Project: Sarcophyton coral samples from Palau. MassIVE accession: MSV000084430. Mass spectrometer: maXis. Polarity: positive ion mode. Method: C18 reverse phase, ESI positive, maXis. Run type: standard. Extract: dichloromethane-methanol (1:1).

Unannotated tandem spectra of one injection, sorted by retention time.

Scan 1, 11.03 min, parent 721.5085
495.2628 11
496.2657 3
551.3275 15
552.3305 5
607.3906 13
608.3948 4
663.4532 9
664.4604 3
685.4372 100
686.4417 5

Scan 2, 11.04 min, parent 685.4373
685.4372 100

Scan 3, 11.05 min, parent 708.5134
439.1973 15
440.2023 6
495.2632 91
496.2656 30
497.2722 4
551.3269 100
552.3293 34
553.3337 8
607.3904 93
608.3951 41
609.3959 8
663.4545 73
664.4583 37
665.4623 9

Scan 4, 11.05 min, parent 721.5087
495.2614 9
551.3264 11
552.3293 4
607.3912 10
608.3975 3
663.4559 5
685.4366 100
686.4395 5

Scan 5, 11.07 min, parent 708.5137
439.1976 19
440.2039 7
495.2624 87
496.2671 28
497.2690 6
551.3268 100
552.3306 38
553.3306 7
607.3915 87
608.3940 33
609.4001 6
663.4555 68
664.4583 32
665.4591 5

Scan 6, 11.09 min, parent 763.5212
101.0401 100
102.0408 7
102.0980 8
158.9429 11
177.0706 6
226.9349 16
295.1456 6
333.1892 5
437.1997 6
559.5068 6
560.5196 7
760.5942 5
761.4012 6
761.5541 8

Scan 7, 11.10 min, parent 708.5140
226.9364 5
439.1998 14
495.2637 89
496.2692 30
497.2680 5
551.3267 100
552.3298 37
553.3431 8
607.3908 97
608.3939 42
609.3939 9
663.4544 67
664.4588 37
665.4650 11

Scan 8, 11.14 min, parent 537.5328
281.2814 15
282.2664 100
283.2708 19
299.2924 19
300.2967 3

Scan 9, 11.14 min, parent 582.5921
281.2820 22
282.2656 100
283.2694 25
299.2944 42
300.2956 10
537.5329 17
538.5364 6
580.6351 3

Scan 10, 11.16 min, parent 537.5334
281.2819 19
282.2661 100
283.2703 15
299.2945 19

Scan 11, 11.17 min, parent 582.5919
267.1046 4
281.2824 22
282.2661 100
283.2697 15
299.2934 45
300.2973 11
537.5347 16
538.5355 6
580.3403 3
580.6019 3
580.6401 7

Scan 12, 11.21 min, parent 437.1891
179.0827 6
195.0814 5
209.0610 5
221.0640 4
221.0991 4
263.1114 4
349.1494 4
351.1654 4
369.1910 5
377.1814 6
435.2156 10
435.2650 5
435.3140 4
437.1891 100

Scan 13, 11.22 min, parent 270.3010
102.0995 2
132.9657 2
158.1655 2
158.9772 2
186.2010 38
187.0861 2
187.2075 7
203.0095 3
204.0412 6
226.2364 8
230.1207 2
254.2350 3
268.2526 3
270.3013 100

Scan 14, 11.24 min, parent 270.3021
88.0438 3
123.0540 2
156.1515 2
186.2014 31
187.2042 2
204.0405 3
226.2346 4
268.2498 2
270.3015 100

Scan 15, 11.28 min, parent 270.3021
102.0983 4
105.0391 2
148.0609 3
186.2015 29
187.2054 3
191.1586 2
201.0302 2
204.0406 6
226.2356 14
227.2393 2
230.1194 2
268.1416 2
270.3025 100

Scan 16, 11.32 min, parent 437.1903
123.0133 5
177.0663 6
179.0456 7
183.0415 4
209.0596 7
211.0776 4
223.0774 6
237.0979 7
251.1062 4
267.1058 5
321.1275 4
435.1938 10
435.2567 5
437.1890 100

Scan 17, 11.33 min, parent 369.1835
123.0152 42
124.9934 28
132.9588 39
165.0288 19
179.0482 32
181.0618 49
183.0421 23
193.0594 21
223.0779 33
237.0916 100
295.1375 24
311.1373 30
367.1654 28
367.2012 54

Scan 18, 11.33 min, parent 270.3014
83.0519 2
134.9776 2
148.0616 3
184.1839 5
186.2006 52
187.2034 5
204.0391 4
226.2343 9
227.2376 4
231.1040 2
254.2347 2
268.2466 2
270.3018 100

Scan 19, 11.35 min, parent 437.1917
179.0472 6
181.0265 4
181.0626 12
204.0412 7
209.0594 8
223.0814 5
235.1139 5
237.0931 8
307.1445 4
369.1964 9
375.2085 4
381.1844 4
435.1923 5
437.1869 100

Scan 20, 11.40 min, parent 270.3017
97.0694 2
102.0988 3
136.0227 2
158.1646 2
184.1839 3
184.9628 2
186.1994 31
187.2050 4
204.0404 7
205.0552 2
226.2345 9
254.2287 3
268.2481 2
270.3012 100

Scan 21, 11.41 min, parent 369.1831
123.0143 50
177.0637 29
181.0621 38
183.0393 54
184.8665 31
195.0832 31
197.0588 37
223.0784 55
235.0779 43
237.0927 100
255.1022 32
309.1214 41
311.1368 35
367.2012 50

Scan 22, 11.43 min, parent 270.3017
83.0515 2
121.0744 2
123.0134 2
184.1797 2
186.2012 30
187.2044 9
188.1055 2
204.0399 3
226.2368 12
227.2382 3
254.2297 2
270.3014 100

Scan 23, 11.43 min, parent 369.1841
123.0139 62
163.0499 33
179.0431 44
181.0595 29
183.0429 37
193.0640 30
223.0773 59
237.0943 55
253.1232 30
309.1204 32
367.1292 31
367.1639 37
367.2052 49
369.1887 100

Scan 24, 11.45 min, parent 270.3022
100.0819 2
184.1830 2
186.2016 33
187.2060 4
204.0410 2
226.2366 6
227.2394 2
229.1135 2
268.2459 2
270.3012 100

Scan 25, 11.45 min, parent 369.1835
132.9600 56
162.9766 36
179.0478 45
181.0630 39
198.9780 32
209.0585 79
237.0937 100
279.1408 77
309.1197 36
309.1616 50
309.1930 36
367.1651 62
367.1963 57
367.2360 36

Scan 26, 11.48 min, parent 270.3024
102.0977 4
132.9587 2
158.1705 2
184.1841 3
186.2010 32
187.2059 5
204.0397 3
212.2222 2
226.2362 8
227.2378 2
252.1096 2
254.2290 2
268.2464 2
270.3022 100

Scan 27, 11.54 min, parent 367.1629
124.9932 57
132.9601 67
137.0299 48
179.0467 90
181.0627 100
193.0618 70
209.0628 61
237.0926 53
281.1236 60
295.1360 55
299.1111 64
307.1355 64
365.1506 98
365.1897 62

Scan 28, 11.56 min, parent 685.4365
123.0132 2
181.0641 2
204.0410 2
209.0584 2
226.9336 3
237.0941 2
253.0826 1
295.1434 1
381.1782 3
385.1707 2
683.4539 2
683.5477 1
683.6285 7
685.4368 100

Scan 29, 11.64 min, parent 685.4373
123.0120 2
158.9397 2
181.0650 3
193.0661 1
226.9351 3
237.0962 1
265.0904 1
281.1239 2
295.1398 2
323.1329 2
337.1189 1
379.1685 2
683.6305 6
685.4374 100

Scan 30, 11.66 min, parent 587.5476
90.9445 3
123.0158 2
158.9399 4
181.0601 3
204.0402 2
226.9334 2
249.0998 2
251.1077 2
315.1786 2
529.4200 2
584.2722 2
585.2887 2
585.5338 13
587.5482 100

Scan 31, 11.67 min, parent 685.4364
158.9404 4
175.0134 2
193.0648 2
207.0775 1
226.9342 3
235.1082 2
339.1722 1
343.2131 2
369.1852 2
437.1973 4
682.5773 2
683.5507 2
683.6232 3
685.4370 100

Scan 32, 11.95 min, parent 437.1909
123.0143 12
197.0613 5
205.0653 6
233.0618 4
235.0804 4
249.0970 4
323.1408 7
325.1496 4
369.1853 6
379.2147 5
435.1885 9
435.2260 10
435.2765 5
437.1879 100

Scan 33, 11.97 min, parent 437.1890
123.0131 7
162.9765 6
181.0617 6
209.0597 13
223.0823 7
237.0883 8
249.0945 7
267.1092 5
279.1077 6
371.1808 6
435.1984 9
435.2295 11
435.2895 6
437.1883 100

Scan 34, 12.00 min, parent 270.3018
102.0978 3
113.0457 2
132.9590 3
148.0607 3
186.2007 34
187.2047 6
204.0404 3
226.2356 7
227.2426 4
231.1094 2
268.2457 2
270.3026 100

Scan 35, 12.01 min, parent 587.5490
123.0141 1
146.9780 2
181.0617 2
204.0461 1
205.0399 1
209.0610 3
237.0927 1
249.0956 1
315.1824 4
329.1506 2
529.4630 1
585.4742 3
585.5344 2
587.5480 100

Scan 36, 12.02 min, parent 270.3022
83.0512 2
100.0820 2
104.9627 2
114.0989 5
133.0757 2
158.1629 2
184.1851 5
186.2005 38
187.2045 9
204.0419 2
226.2363 15
230.1224 3
268.2489 2
270.3019 100

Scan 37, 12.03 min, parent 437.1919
123.0124 9
163.0503 7
179.0881 5
195.0833 5
209.0594 6
223.0750 6
237.0945 9
251.0760 7
293.1187 5
369.1532 5
369.1884 5
435.2178 9
435.2593 7
437.1888 100

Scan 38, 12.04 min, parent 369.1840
123.0138 100
123.0541 25
179.0452 34
181.0626 29
184.8654 71
197.0587 33
209.0595 32
221.0940 27
223.0822 30
235.1161 47
237.0960 96
255.1112 33
367.1724 26
367.2021 49

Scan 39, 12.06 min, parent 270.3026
102.0942 4
142.1325 3
148.0594 3
174.0522 3
184.1824 3
186.2007 41
187.2052 7
204.0404 7
205.0213 3
226.2341 16
227.2407 3
230.1196 4
268.2469 9
270.3018 100

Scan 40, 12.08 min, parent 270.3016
97.0693 4
102.0962 3
142.1375 2
158.1685 1
184.1870 4
186.2010 30
187.2036 3
204.0444 6
226.2354 12
227.2392 3
230.1201 2
256.2521 2
268.2513 2
270.3009 100

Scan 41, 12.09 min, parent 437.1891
163.0484 4
175.0141 4
179.0833 5
184.8656 8
204.0414 4
209.0602 4
223.0779 4
237.0941 5
249.0944 5
303.1068 6
435.1832 6
435.2245 6
435.2583 6
437.1873 100

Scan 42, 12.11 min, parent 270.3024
69.0309 2
83.0521 2
102.0996 2
131.0538 2
132.9602 2
134.9779 2
184.1880 4
186.2005 24
204.0428 3
226.2364 16
227.2417 4
230.1200 3
254.2352 2
270.3024 100

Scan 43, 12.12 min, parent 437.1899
80.9123 4
132.9609 4
169.0248 4
184.8680 18
195.0780 9
204.0405 7
209.0610 4
223.0801 4
267.1076 8
299.0347 5
379.1944 4
435.1876 6
435.2228 8
437.1889 100

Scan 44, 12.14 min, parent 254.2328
83.0524 5
93.0375 5
109.0701 6
123.0882 7
128.1127 6
156.0734 5
172.0658 10
184.8651 10
210.2052 13
212.2189 100
213.2233 12
254.2310 16

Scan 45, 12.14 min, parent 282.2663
83.0513 5
90.9460 10
95.0524 6
109.0694 6
128.1154 5
170.9413 4
184.1825 5
186.1994 5
198.2008 4
222.1696 6
240.2523 100
241.2558 20
282.2660 34

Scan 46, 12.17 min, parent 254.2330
83.0523 5
97.0700 15
98.0295 5
100.0816 5
109.0713 8
123.0863 5
128.1155 9
137.1033 5
157.0659 5
184.8657 13
210.2052 11
212.2192 100
213.2210 7
254.2327 28

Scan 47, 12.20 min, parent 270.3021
83.0496 1
102.0957 4
111.0882 1
148.0610 2
156.1495 1
158.1670 2
184.1871 2
186.2008 33
187.2061 3
226.2356 18
227.2377 4
230.1239 3
268.2502 2
270.3023 100

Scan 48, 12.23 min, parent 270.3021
69.0322 3
114.0987 4
124.0586 3
148.0622 3
172.0661 3
184.1842 6
186.2008 34
187.2039 6
189.0937 3
226.2363 27
227.2393 5
230.1219 7
268.2479 4
270.3019 100

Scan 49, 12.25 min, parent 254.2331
83.0510 11
97.0695 6
109.0715 4
111.0878 5
115.9348 7
128.1157 5
142.1333 5
212.2183 100
213.2200 9
254.2333 16

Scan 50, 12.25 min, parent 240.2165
69.0320 7
95.0533 6
97.0705 6
100.0810 11
115.9332 9
116.9427 7
126.9433 7
133.9464 7
140.9266 8
143.9463 8
192.8530 6
198.2026 100
199.2046 14
240.2189 7

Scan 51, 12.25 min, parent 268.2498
69.0340 7
83.0512 11
85.0684 5
114.0988 4
148.0581 5
156.8678 9
158.1679 4
174.8812 5
184.1859 6
186.2023 40
187.2038 6
226.2357 100
227.2382 16
268.2498 20

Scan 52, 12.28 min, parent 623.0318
289.9311 4
331.9427 7
351.9503 5
393.9628 12
413.9719 9
415.9670 10
455.9823 15
457.9789 4
475.9900 17
477.9852 28
540.0041 76
541.0068 6
558.0157 23
623.0319 100

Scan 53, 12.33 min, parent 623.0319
289.9301 5
331.9449 7
351.9509 4
393.9640 13
413.9704 10
415.9651 10
455.9837 13
457.9797 4
475.9892 12
477.9861 27
540.0037 81
541.0054 9
558.0150 23
623.0323 100

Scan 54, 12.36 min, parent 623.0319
289.9312 4
331.9434 8
351.9504 5
393.9630 15
413.9716 10
415.9662 9
455.9826 15
457.9794 4
475.9891 16
477.9845 27
540.0040 74
541.0071 8
558.0156 23
623.0317 100

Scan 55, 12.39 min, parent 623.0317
289.9317 5
331.9437 8
351.9530 5
393.9636 14
413.9702 13
415.9649 10
455.9830 16
457.9797 5
475.9911 16
477.9865 30
540.0034 78
541.0071 9
558.0156 24
623.0318 100

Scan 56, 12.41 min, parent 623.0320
331.9441 7
351.9524 5
393.9644 15
413.9711 10
415.9676 10
455.9829 13
457.9797 5
475.9911 15
477.9852 26
540.0043 77
541.0076 9
558.0155 26
559.0190 4
623.0325 100

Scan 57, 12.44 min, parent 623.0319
289.9292 4
331.9432 7
351.9509 5
393.9644 15
413.9717 9
415.9658 10
455.9845 14
457.9797 5
475.9906 15
477.9858 29
540.0043 77
541.0068 9
558.0151 26
623.0316 100
